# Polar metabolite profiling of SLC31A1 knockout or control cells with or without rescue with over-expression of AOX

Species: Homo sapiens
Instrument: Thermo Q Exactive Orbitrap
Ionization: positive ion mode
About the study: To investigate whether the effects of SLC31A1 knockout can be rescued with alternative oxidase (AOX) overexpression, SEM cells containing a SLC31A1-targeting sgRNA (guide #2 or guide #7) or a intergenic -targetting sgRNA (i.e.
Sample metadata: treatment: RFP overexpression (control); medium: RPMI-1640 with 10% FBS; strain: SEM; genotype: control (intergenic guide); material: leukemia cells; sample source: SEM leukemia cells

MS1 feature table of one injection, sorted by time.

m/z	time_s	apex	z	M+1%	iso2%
530.172	563	8.2e4	-	-	-
266.135	563	7.9e4	-	-	-
168.065	563	7.5e4	-	-	-
249.127	563	7.5e4	-	-	-
79.043	563	5.3e4	-	-	-
100.087	564	2.7e5	-	-	-
113.107	564	2.1e5	-	-	-
238.045	564	2.0e5	-	-	-
273.119	564	1.0e5	-	-	-
333.176	564	9.4e4	-	-	-
538.135	566	1.6e5	-	-	-
438.094	566	1.4e5	-	-	-
574.159	566	1.0e5	-	-	-
421.108	566	9.3e4	-	-	-
154.044	566	4.8e4	-	-	-
399.128	569	4.0e5	-	-	-
222.029	569	3.5e5	-	-	-
516.152	569	3.3e5	-	-	-
184.047	569	2.8e5	-	-	-
71.072	569	1.7e5	-	-	-
403.028	569	1.2e5	-	-	-
309.226	569	8.8e4	-	-	-
395.159	570	1.3e5	-	-	-
263.049	572	1.9e5	-	-	-
140.011	572	1.7e5	-	-	-
76.458	572	1.2e5	-	-	-
95.060	572	1.0e5	-	-	-
425.043	572	9.0e4	-	-	-
871.193	573	3.2e5	-	-	-
80.973	573	2.5e5	-	-	-
264.047	573	2.0e5	-	-	-
173.201	575	2.2e5	-	-	-
178.123	575	1.3e5	-	-	-
369.117	575	1.2e5	-	-	-
376.025	575	1.1e5	-	-	-
261.060	575	8.3e4	-	-	-
184.055	576	3.4e5	-	-	-
263.054	576	2.4e5	-	-	-
102.128	576	2.4e5	-	-	-
76.458	576	1.9e5	-	-	-
306.075	576	1.7e5	-	-	-
96.044	576	1.0e5	-	-	-
75.055	576	5.5e4	-	-	-
184.093	578	2.3e5	-	-	-
186.052	578	1.4e5	-	-	-
165.114	578	9.9e4	-	-	-
172.072	579	2.1e5	-	-	-
122.096	579	1.6e5	-	-	-
345.104	579	8.7e4	-	-	-
238.092	579	7.7e4	-	-	-
128.143	581	1.6e5	-	-	-
340.027	581	1.3e5	-	-	-
264.054	581	1.2e5	-	-	-
137.071	581	7.0e4	-	-	-
412.108	581	5.8e4	-	-	-
271.104	581	5.1e4	-	-	-
106.050	582	2.9e5	-	-	-
368.117	582	1.5e5	-	-	-
214.091	582	1.0e5	-	-	-
378.067	582	1.0e5	-	-	-
311.108	582	9.9e4	-	-	-
421.334	582	8.7e4	-	-	-
320.060	584	3.0e5	-	-	-
336.139	584	1.4e5	-	-	-
218.066	584	8.7e4	-	-	-
461.358	584	8.1e4	-	-	-
189.196	585	3.7e5	-	-	-
220.082	585	1.7e5	-	-	-
361.075	585	9.5e4	-	-	-
252.107	585	8.7e4	-	-	-
269.099	585	7.7e4	-	-	-
309.227	585	6.6e4	-	-	-
350.107	585	6.4e4	-	-	-
190.082	585	6.0e4	-	-	-
932.095	587	2.5e5	-	-	-
190.071	587	9.4e4	-	-	-
290.098	587	5.9e4	-	-	-
136.021	587	5.8e4	-	-	-
374.107	587	5.2e4	-	-	-
166.050	587	4.9e4	-	-	-
125.071	588	2.6e5	-	-	-
166.063	588	2.1e5	-	-	-
633.080	588	1.8e5	-	-	-
277.055	588	1.3e5	-	-	-
450.004	588	7.1e4	-	-	-
171.040	588	6.9e4	-	-	-
194.045	588	6.5e4	-	-	-
156.029	588	6.2e4	-	-	-
321.082	588	5.8e4	-	-	-
140.034	588	5.4e4	-	-	-
212.055	590	2.4e5	-	-	-
491.032	590	2.2e5	-	-	-
877.040	590	2.1e5	1	28	-
174.040	590	1.5e5	-	-	-
465.991	590	1.5e5	-	-	-
214.071	590	1.4e5	-	-	-
414.123	590	1.2e5	-	-	-
245.076	590	9.0e4	-	-	-
331.065	590	8.8e4	-	-	-
151.096	590	8.7e4	-	-	-
